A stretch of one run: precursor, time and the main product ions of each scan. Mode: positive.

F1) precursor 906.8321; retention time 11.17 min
MZ = np.array([226.9521, 362.9235, 430.9137, 294.9406, 294.9134, 158.9649, 498.9043, 227.9580, 634.8857, 430.8492, 135.0059, 431.9203, 363.9187, 566.9063, 216.9258, 362.8317, 364.9420, 200.9529, 298.0117, 244.9723, 903.7568, 702.8623])
relInt = np.array([100, 38, 27, 15, 7, 7, 6, 4, 4, 3, 3, 3, 3, 3, 3, 3, 3, 2, 2, 2, 2, 2])

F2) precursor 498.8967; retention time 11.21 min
MZ = np.array([158.9648, 226.9525, 226.9208, 120.0115, 365.0244, 156.9972, 458.3287])
relInt = np.array([100, 62, 11, 3, 3, 3, 3])

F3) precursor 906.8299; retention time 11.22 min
MZ = np.array([226.9513, 362.9224, 430.9100, 294.9282, 498.9069, 294.8980, 158.9686, 362.8726, 634.8589, 363.9373, 227.9559, 566.8802, 295.9028, 270.9726, 336.9237, 314.9965, 295.9262, 905.1965, 174.9311, 227.9294, 430.6878, 436.9038])
relInt = np.array([100, 34, 24, 8, 7, 5, 5, 5, 4, 3, 3, 3, 3, 2, 2, 2, 2, 2, 2, 2, 2, 2])

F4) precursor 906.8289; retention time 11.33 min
MZ = np.array([226.9517, 362.9306, 430.9164, 158.9658, 294.9358, 498.8970, 430.8619, 227.9578, 363.9187, 200.9499, 301.1504, 364.9212, 228.9647, 566.8693, 499.8866, 703.1431, 298.0262, 366.0107, 431.0308, 296.9651, 435.0581, 176.0671])
relInt = np.array([100, 49, 28, 12, 11, 9, 7, 6, 4, 3, 3, 3, 3, 3, 3, 2, 2, 2, 2, 2, 2, 2])

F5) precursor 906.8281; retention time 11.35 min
MZ = np.array([226.9535, 362.9254, 430.9162, 294.9383, 498.9060, 158.9673, 158.9456, 227.9556, 362.8630, 566.8780, 364.9348, 431.9063, 243.9435, 363.9336, 226.8819, 297.0039, 286.0610, 292.9527, 567.8764, 502.9865, 323.1911, 298.0044])
relInt = np.array([100, 33, 22, 14, 8, 7, 4, 4, 4, 3, 3, 2, 2, 2, 2, 2, 2, 2, 2, 2, 2, 2])

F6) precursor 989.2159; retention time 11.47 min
MZ = np.array([987.2127, 989.2080, 226.9539, 362.9217, 430.9122, 447.8957, 312.9786, 158.9637, 536.8453, 306.9019, 357.0492, 422.8697, 372.1094, 227.9611, 135.0051, 670.5819, 223.0723, 270.9717, 161.0128, 312.0376, 379.8503, 851.6453])
relInt = np.array([100, 94, 48, 17, 9, 8, 8, 8, 7, 6, 6, 6, 6, 6, 6, 6, 5, 5, 5, 5, 5, 5])

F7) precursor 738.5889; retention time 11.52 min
MZ = np.array([670.6130, 671.6196, 226.9570, 671.5651, 158.9660, 672.6230, 200.9564, 294.9414, 226.8858, 162.0585, 607.0132, 227.9460, 672.5749, 129.9916, 280.9837, 339.0403])
relInt = np.array([100, 52, 45, 16, 15, 13, 10, 8, 7, 6, 6, 5, 5, 5, 5, 5])

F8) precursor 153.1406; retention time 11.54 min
MZ = np.array([153.1426, 125.1123, 96.0727, 99.0897, 98.0944])
relInt = np.array([100, 14, 8, 6, 5])

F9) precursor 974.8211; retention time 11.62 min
MZ = np.array([226.9508, 430.9072, 362.9216, 498.9086, 294.9377, 158.9623, 294.8975, 566.8438, 566.8815, 973.0947, 634.8909, 298.0132, 200.9561, 134.9804, 380.9024, 432.9112, 566.7916, 973.2932, 227.9528, 295.9392, 472.8810])
relInt = np.array([100, 44, 43, 18, 14, 12, 6, 6, 5, 5, 4, 4, 4, 4, 4, 3, 3, 3, 3, 3, 3])

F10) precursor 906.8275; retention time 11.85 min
MZ = np.array([226.9516, 362.9248, 430.9144, 294.9397, 498.9029, 158.9629, 298.0198, 227.9563, 566.8666, 270.9769, 434.0055, 159.9611, 226.8820, 312.8540, 364.9266, 362.8423, 431.9178, 217.9304, 366.9322, 543.9869, 766.9619, 139.0736])
relInt = np.array([100, 39, 21, 15, 10, 7, 7, 5, 5, 3, 2, 2, 2, 2, 2, 2, 2, 2, 2, 2, 2, 2])

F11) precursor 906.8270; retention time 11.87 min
MZ = np.array([226.9512, 362.9234, 430.9083, 158.9654, 294.9349, 498.8999, 566.8941, 298.0069, 226.8828, 227.9510, 228.9560, 556.6197, 162.0545, 367.0614, 109.1105, 358.9160, 435.1822, 644.2769, 474.9522, 524.9823, 346.0572, 470.0475])
relInt = np.array([100, 38, 26, 21, 17, 8, 5, 5, 4, 4, 3, 2, 2, 2, 2, 2, 2, 2, 2, 2, 2, 2])

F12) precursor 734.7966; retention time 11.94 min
MZ = np.array([226.9528, 158.9667, 294.9373, 176.0720, 362.9040, 162.0614, 270.9759, 256.9560, 202.0916, 256.9105, 158.9397, 311.9853, 226.8950, 498.9466, 186.9945, 299.0528, 193.0574, 433.1064])
relInt = np.array([100, 35, 15, 10, 10, 8, 8, 6, 6, 6, 6, 5, 5, 5, 5, 5, 5, 5])

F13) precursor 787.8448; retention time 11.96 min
MZ = np.array([226.9489, 158.9678, 243.9435, 270.9807, 362.9248, 107.9703, 311.9272, 379.9418, 124.0922, 312.0466, 158.9422, 294.9026, 241.9992, 227.9418, 302.9734, 447.9090, 313.0191, 785.7698, 174.9516, 200.9344, 244.9879])
relInt = np.array([100, 22, 21, 11, 10, 10, 9, 9, 8, 8, 7, 7, 7, 6, 6, 6, 6, 6, 6, 6, 6])

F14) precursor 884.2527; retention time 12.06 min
MZ = np.array([270.9761, 226.9530, 158.9641, 200.9547, 135.0049, 362.9287, 336.9351, 406.9570, 472.8526, 404.9067, 472.8868, 474.9476, 408.9359, 271.9699, 310.8977, 311.9321, 547.1304, 243.9460, 358.9531, 294.9341, 498.9101, 363.8932])
relInt = np.array([100, 81, 38, 36, 24, 17, 13, 10, 9, 8, 8, 8, 8, 7, 7, 7, 7, 7, 7, 6, 6, 6])

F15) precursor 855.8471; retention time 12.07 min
MZ = np.array([226.9518, 243.9346, 158.9672, 362.9244, 311.9238, 430.9152, 447.8891, 312.0418, 200.9501, 531.8913, 162.0458, 853.1940, 854.1844, 379.9153, 379.9413, 376.0860, 854.1428, 244.9520, 269.9909, 311.0121, 294.9421, 270.9521])
relInt = np.array([100, 21, 21, 20, 17, 14, 14, 9, 9, 8, 8, 8, 7, 7, 7, 7, 7, 7, 7, 6, 6, 6])

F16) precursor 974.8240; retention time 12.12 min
MZ = np.array([226.9523, 362.9267, 430.9045, 837.1993, 839.2044, 838.1864, 294.9438, 498.8994, 158.9636, 840.1750, 841.1672, 227.9622, 431.9137, 363.9208, 566.8805, 216.9279, 842.2013, 837.1060, 243.9456, 634.8680, 298.0231, 362.8297])
relInt = np.array([100, 33, 25, 22, 16, 13, 12, 10, 10, 9, 6, 5, 5, 4, 4, 4, 3, 3, 3, 3, 3, 3])

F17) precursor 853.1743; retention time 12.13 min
MZ = np.array([226.9521, 243.9407, 158.9649, 853.1755, 379.9026, 200.9557, 850.6768, 294.9435, 175.9586, 362.9238, 311.9183, 336.9311, 362.8885, 430.9290, 308.9626, 446.8971, 378.9828, 216.9172, 378.9270, 200.9076, 566.8630, 107.9719])
relInt = np.array([100, 35, 29, 28, 14, 12, 12, 10, 10, 10, 9, 9, 8, 8, 8, 8, 7, 7, 6, 6, 5, 5])

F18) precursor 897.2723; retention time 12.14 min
MZ = np.array([226.9538, 216.9263, 200.9539, 352.8972, 420.8672, 362.9262, 158.9672, 270.9830, 294.9442, 422.8730, 404.9208, 336.9373, 430.9145, 243.9406, 216.8985, 421.9042, 488.8762, 287.9530, 404.8817, 301.2063, 218.9200, 354.8595])
relInt = np.array([100, 40, 20, 18, 12, 12, 11, 8, 8, 8, 8, 7, 7, 6, 6, 6, 6, 5, 5, 5, 5, 5])

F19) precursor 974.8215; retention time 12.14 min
MZ = np.array([226.9518, 362.9201, 430.9103, 837.1967, 294.9425, 838.1935, 158.9650, 839.2107, 498.9039, 840.2023, 634.8867, 566.8762, 200.9528, 362.8584, 842.1779, 227.9642, 243.9337, 430.8489, 841.1606, 216.9246, 431.9184, 839.0624])
relInt = np.array([100, 38, 37, 31, 24, 23, 19, 17, 15, 9, 8, 8, 7, 7, 6, 6, 6, 6, 5, 5, 5, 4])

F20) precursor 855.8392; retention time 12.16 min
MZ = np.array([226.9513, 853.1782, 854.1773, 430.9147, 362.9269, 447.9005, 243.9432, 158.9623, 294.9452, 294.9266, 379.9261, 583.8859, 515.9077, 216.9286, 853.0685, 310.9249, 244.9445, 352.9057, 498.8855, 270.9700, 853.0089, 363.9403])
relInt = np.array([100, 73, 51, 36, 35, 32, 26, 24, 22, 17, 14, 11, 10, 10, 10, 10, 9, 9, 8, 7, 7, 7])

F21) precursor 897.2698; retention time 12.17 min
MZ = np.array([226.9526, 216.9226, 200.9566, 226.9236, 420.8891, 352.8981, 218.9209, 158.9651, 354.8936, 430.9163, 336.9120, 362.9241, 270.9901, 354.8572, 355.9349, 216.8765, 422.8730, 286.9004, 566.8675, 353.9017, 243.9375, 624.8683])
relInt = np.array([100, 29, 28, 18, 17, 17, 17, 15, 11, 11, 11, 9, 8, 7, 7, 7, 6, 6, 6, 6, 5, 5])

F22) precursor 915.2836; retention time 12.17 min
MZ = np.array([101.0753, 226.9522, 200.9538, 216.9331, 362.9138, 158.9687, 379.9080, 336.9301, 294.9367, 472.9040, 369.8924, 102.0807, 310.9244, 404.9095, 98.0811, 352.7881, 434.8622, 430.9186, 541.8222, 97.0752, 530.8182, 507.1577])
relInt = np.array([100, 54, 11, 11, 10, 10, 7, 7, 6, 6, 6, 6, 5, 5, 5, 5, 4, 4, 4, 4, 4, 4])

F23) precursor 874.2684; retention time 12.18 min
MZ = np.array([226.9525, 158.9646, 430.9059, 200.9561, 243.9428, 362.9285, 355.0579, 299.0600, 227.9550, 294.9341, 336.9268, 498.9174, 404.9080, 216.9206, 169.0443, 671.8168, 362.8938, 514.8748, 285.0217, 430.8313, 166.9909, 239.0856])
relInt = np.array([100, 31, 25, 24, 19, 18, 12, 12, 12, 11, 10, 10, 7, 7, 6, 6, 6, 6, 5, 5, 5, 5])

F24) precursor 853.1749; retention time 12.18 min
MZ = np.array([226.9526, 158.9668, 853.1738, 243.9430, 379.9189, 294.9370, 310.9305, 362.9329, 200.9459, 378.8850, 311.9305, 446.9093, 447.8937, 566.8971, 216.9265, 430.9318, 362.9068, 472.9138, 524.8298, 794.6110, 702.8968, 452.8886])
relInt = np.array([100, 39, 34, 22, 20, 13, 11, 10, 10, 9, 8, 7, 7, 6, 6, 6, 6, 5, 5, 5, 5, 5])

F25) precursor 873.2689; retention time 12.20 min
MZ = np.array([226.9518, 158.9652, 362.9232, 430.9149, 200.9561, 294.9446, 566.8865, 362.8539, 430.8795, 498.9124, 702.8318, 336.9238, 498.8614, 216.9257, 355.0708, 634.9197, 394.8832, 299.0605, 770.8571, 243.9369, 806.4964, 226.8696])
relInt = np.array([100, 39, 32, 23, 21, 12, 12, 11, 7, 7, 6, 6, 6, 6, 5, 5, 5, 4, 4, 4, 4, 4])

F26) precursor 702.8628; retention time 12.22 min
MZ = np.array([226.9508, 158.9646, 362.9221, 430.9090, 294.9373, 227.9568, 228.9606, 498.8975])
relInt = np.array([100, 20, 10, 4, 4, 3, 1, 1])

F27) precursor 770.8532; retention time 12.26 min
MZ = np.array([226.9510, 362.9249, 158.9659, 430.9124, 294.9364, 227.9551, 363.9284, 566.8936, 498.8906, 228.9387])
relInt = np.array([100, 16, 16, 11, 6, 4, 2, 2, 2, 1])

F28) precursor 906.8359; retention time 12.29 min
MZ = np.array([226.9516, 362.9243, 430.9075, 294.9370, 158.9671, 363.9297, 566.8852, 498.9043, 634.8777, 227.9553, 567.8627, 838.8087, 218.9169, 702.8575, 770.8588, 432.9172, 498.8627, 702.7728, 840.2226, 200.9586, 296.9480])
relInt = np.array([100, 45, 24, 12, 11, 7, 5, 4, 4, 4, 4, 3, 2, 2, 2, 2, 2, 2, 2, 2, 2])

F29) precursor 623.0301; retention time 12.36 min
MZ = np.array([540.0038, 623.0307, 558.0178, 477.9861, 455.9838, 475.9915, 393.9679, 413.9704, 331.9546, 540.9971, 539.9323, 415.9687, 351.9567, 289.9411, 457.9744, 333.9465, 274.9356, 373.9654, 559.0226, 292.9287, 287.9441, 291.9333])
relInt = np.array([100, 76, 32, 29, 25, 22, 20, 16, 13, 13, 12, 12, 9, 9, 7, 6, 6, 6, 6, 6, 5, 5])

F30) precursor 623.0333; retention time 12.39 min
MZ = np.array([540.0051, 623.0312, 558.0173, 477.9877, 455.9809, 475.9979, 393.9691, 415.9717, 413.9740, 331.9554, 541.0113, 457.9860, 351.9588, 289.9394, 269.9389, 291.9338, 557.9412, 274.9322, 352.9380, 290.9307, 333.9465, 329.9537])
relInt = np.array([100, 83, 33, 30, 21, 20, 18, 18, 13, 13, 10, 9, 7, 7, 7, 6, 6, 5, 5, 5, 5, 5])

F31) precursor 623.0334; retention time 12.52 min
MZ = np.array([540.0046, 623.0327, 477.9875, 558.0165, 393.9678, 475.9923, 455.9881, 413.9753, 415.9730, 541.0087, 331.9527, 351.9594, 373.9675, 289.9432, 457.9775, 478.9744, 269.9381, 290.9287, 353.9576, 311.9450, 287.9466, 395.9681])
relInt = np.array([100, 86, 38, 33, 26, 24, 19, 16, 15, 12, 11, 10, 9, 7, 6, 6, 6, 5, 5, 5, 4, 4])

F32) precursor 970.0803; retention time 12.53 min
MZ = np.array([349.0580, 644.0027, 350.0554, 367.0726, 351.0685, 622.0381, 643.8906, 452.9914, 635.1058, 177.9812, 307.1255, 348.9630, 646.0317, 390.0396, 621.9939])
relInt = np.array([100, 33, 22, 12, 11, 10, 8, 7, 7, 6, 6, 6, 5, 5, 5])

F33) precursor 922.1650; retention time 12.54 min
MZ = np.array([301.1369, 302.1464, 622.0222, 644.0366, 301.0539, 303.1470, 302.0945, 743.5967, 717.9965, 302.7059, 301.0204, 841.0054, 303.1054, 712.2186, 901.0176, 678.9777, 790.9500])
relInt = np.array([100, 14, 6, 5, 4, 3, 3, 2, 2, 2, 2, 2, 2, 2, 2, 2, 2])

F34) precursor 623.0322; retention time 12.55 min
MZ = np.array([540.0041, 623.0322, 477.9885, 558.0181, 393.9695, 475.9929, 455.9847, 331.9534, 415.9703, 413.9744, 541.0089, 351.9594, 289.9402, 457.9812, 478.9867, 353.9564, 287.9484, 329.9556, 395.9635, 291.9367, 245.9387, 125.9942])
relInt = np.array([100, 90, 42, 36, 24, 22, 21, 18, 16, 15, 11, 10, 9, 7, 7, 6, 5, 5, 5, 5, 4, 4])

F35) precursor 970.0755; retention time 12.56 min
MZ = np.array([349.0598, 644.0168, 350.0610, 350.0317, 622.0406, 645.0167, 644.9688, 745.0261, 507.7605, 794.3170, 759.9849, 320.8866, 850.3558])
relInt = np.array([100, 34, 26, 11, 10, 7, 7, 6, 6, 6, 5, 5, 5])

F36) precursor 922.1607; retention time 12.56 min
MZ = np.array([301.1391, 302.1433, 302.1211, 644.0068, 622.0330, 319.1621, 301.0496, 643.9459, 303.1534, 663.8475, 343.1776])
relInt = np.array([100, 21, 11, 4, 4, 4, 3, 3, 3, 3, 2])

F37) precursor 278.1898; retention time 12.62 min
MZ = np.array([149.0240, 121.0339, 105.0705, 191.0771, 203.9423, 233.1399, 238.8984, 150.0259, 278.1895, 249.9154, 219.9340, 271.9091, 217.8620])
relInt = np.array([100, 11, 10, 6, 6, 5, 4, 4, 4, 4, 3, 3, 3])

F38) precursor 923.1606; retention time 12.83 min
MZ = np.array([301.1407, 302.1429, 301.0342, 622.0074, 342.1632, 303.1310, 644.0082, 246.0732, 381.8910, 789.9753, 477.8146, 704.0534, 572.8887, 644.9938])
relInt = np.array([100, 16, 7, 7, 6, 5, 4, 4, 3, 3, 3, 2, 2, 2])

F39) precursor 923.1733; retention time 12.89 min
MZ = np.array([301.1399, 302.1373, 644.0217, 301.0584, 303.1458, 342.1744, 789.9263, 492.4465, 643.9652, 801.0096, 300.9387, 452.9583, 868.2386])
relInt = np.array([100, 14, 7, 3, 3, 2, 2, 2, 2, 2, 2, 2, 2])

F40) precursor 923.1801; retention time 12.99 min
MZ = np.array([301.1429, 302.1422, 709.9279, 790.0072, 303.1279, 622.0236])
relInt = np.array([100, 16, 4, 3, 3, 3])

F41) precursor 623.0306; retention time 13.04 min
MZ = np.array([540.0050, 623.0321, 477.9872, 558.0151, 475.9929, 393.9680, 455.9868, 413.9762, 415.9722, 331.9536, 541.0112, 351.9575, 289.9436, 457.9847, 353.9593, 559.0186, 290.9297, 395.9655, 478.9866, 269.9342, 287.9445, 333.9496])
relInt = np.array([100, 90, 41, 32, 25, 25, 21, 18, 14, 13, 13, 10, 6, 6, 6, 5, 5, 5, 5, 5, 4, 4])

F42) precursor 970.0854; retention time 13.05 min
MZ = np.array([349.0602, 644.0141, 350.0571, 644.9927, 711.9421, 267.1707, 367.0744, 348.9633])
relInt = np.array([100, 38, 19, 7, 6, 6, 5, 5])

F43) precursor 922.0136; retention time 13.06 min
MZ = np.array([301.1387, 922.0215, 302.1413, 644.0168, 302.1078, 645.0002, 303.1588, 750.8073])
relInt = np.array([100, 44, 20, 8, 3, 3, 3, 2])

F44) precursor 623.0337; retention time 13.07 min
MZ = np.array([540.0051, 623.0309, 477.9894, 558.0164, 393.9716, 475.9951, 455.9869, 415.9719, 413.9762, 331.9525, 541.0081, 351.9615, 289.9430, 457.9827, 559.0214, 478.9865, 349.9643, 269.9395, 287.9496, 125.9945, 290.9294, 291.9357])
relInt = np.array([100, 98, 39, 32, 24, 22, 21, 16, 16, 13, 12, 10, 8, 8, 5, 5, 5, 5, 5, 4, 4, 4])

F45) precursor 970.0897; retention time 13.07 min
MZ = np.array([349.0583, 644.0087, 350.0568, 622.0309, 367.0731, 643.9280, 348.9745])
relInt = np.array([100, 38, 16, 11, 8, 6, 5])

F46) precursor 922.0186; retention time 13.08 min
MZ = np.array([301.1407, 922.0164, 302.1427, 301.0960, 644.0151, 303.1269, 643.9772, 303.1582, 621.9843, 302.0831, 276.8991])
relInt = np.array([100, 44, 12, 7, 5, 3, 3, 2, 2, 2, 2])

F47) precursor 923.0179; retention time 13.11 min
MZ = np.array([301.1381, 302.1407, 923.0179, 644.0173, 303.1537, 643.9761, 203.1148, 789.9869])
relInt = np.array([100, 25, 17, 8, 4, 3, 3, 3])

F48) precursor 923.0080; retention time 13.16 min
MZ = np.array([301.1404, 302.1301, 643.9850, 303.1469, 319.1502, 175.0486, 761.2144, 277.9378])
relInt = np.array([100, 17, 7, 5, 4, 3, 3, 3])

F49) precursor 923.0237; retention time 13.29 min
MZ = np.array([301.1402, 302.1340, 194.9341, 303.1509, 677.9721, 245.0669])
relInt = np.array([100, 17, 4, 4, 4, 4])

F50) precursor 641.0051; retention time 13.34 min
MZ = np.array([602.0136, 582.0206, 602.9586, 603.0392, 641.0101, 539.9828, 290.0328, 327.0790])
relInt = np.array([100, 24, 17, 17, 14, 12, 11, 10])

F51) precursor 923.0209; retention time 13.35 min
MZ = np.array([301.1419, 302.1404, 923.0209, 644.0015, 623.0314, 301.0392])
relInt = np.array([100, 29, 18, 5, 4, 4])

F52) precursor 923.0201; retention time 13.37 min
MZ = np.array([301.1393, 302.1373, 923.0117, 301.0813, 677.9973, 643.9745, 693.9638, 789.9213, 644.0204, 790.9996, 566.9634, 224.0029])
relInt = np.array([100, 33, 28, 16, 10, 7, 7, 6, 6, 6, 6, 6])

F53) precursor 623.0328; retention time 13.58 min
MZ = np.array([540.0060, 623.0324, 477.9884, 558.0189, 475.9955, 393.9703, 455.9877, 415.9705, 541.0071, 413.9771, 331.9536, 351.9602, 457.9814, 289.9438, 353.9571, 373.9661, 395.9695, 478.9859, 290.9276, 287.9492, 291.9387, 125.9950])
relInt = np.array([100, 97, 39, 32, 23, 22, 19, 16, 12, 12, 12, 9, 8, 6, 5, 5, 5, 4, 4, 4, 4, 4])

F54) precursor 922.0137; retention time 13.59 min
MZ = np.array([301.1393, 922.0134, 302.1419, 301.0757, 302.1100, 643.9879, 342.1600, 713.9531])
relInt = np.array([100, 69, 17, 6, 5, 4, 3, 3])

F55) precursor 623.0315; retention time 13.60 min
MZ = np.array([540.0063, 623.0323, 477.9892, 558.0162, 475.9938, 455.9876, 393.9714, 331.9522, 413.9746, 415.9718, 541.0082, 457.9797, 351.9604, 289.9402, 478.9865, 329.9575, 373.9590, 290.9271, 291.9374, 395.9683, 353.9532, 204.9741])
relInt = np.array([100, 93, 40, 34, 24, 24, 22, 15, 15, 14, 14, 8, 8, 7, 5, 5, 4, 4, 4, 4, 4, 4])

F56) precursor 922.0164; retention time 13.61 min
MZ = np.array([922.0107, 301.1390, 302.1295, 644.0182])
relInt = np.array([100, 84, 11, 7])

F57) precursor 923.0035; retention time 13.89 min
MZ = np.array([301.1406, 302.1446, 644.0028, 789.9689, 430.9467, 233.0335, 297.0897])
relInt = np.array([100, 15, 9, 8, 7, 7, 5])

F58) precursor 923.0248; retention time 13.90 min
MZ = np.array([301.1382, 302.1461, 923.0127, 644.0000, 302.0873, 449.7348, 283.0070, 338.2918])
relInt = np.array([100, 36, 34, 18, 9, 8, 8, 7])

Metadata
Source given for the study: animalia
Instrument: maXis
Preparation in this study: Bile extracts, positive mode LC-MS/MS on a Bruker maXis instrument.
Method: positive mode LC-MS/MS, maXis
Material: bile
Project: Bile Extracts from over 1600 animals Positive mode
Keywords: Bile Acids, Animals, Bile Salts
MassIVE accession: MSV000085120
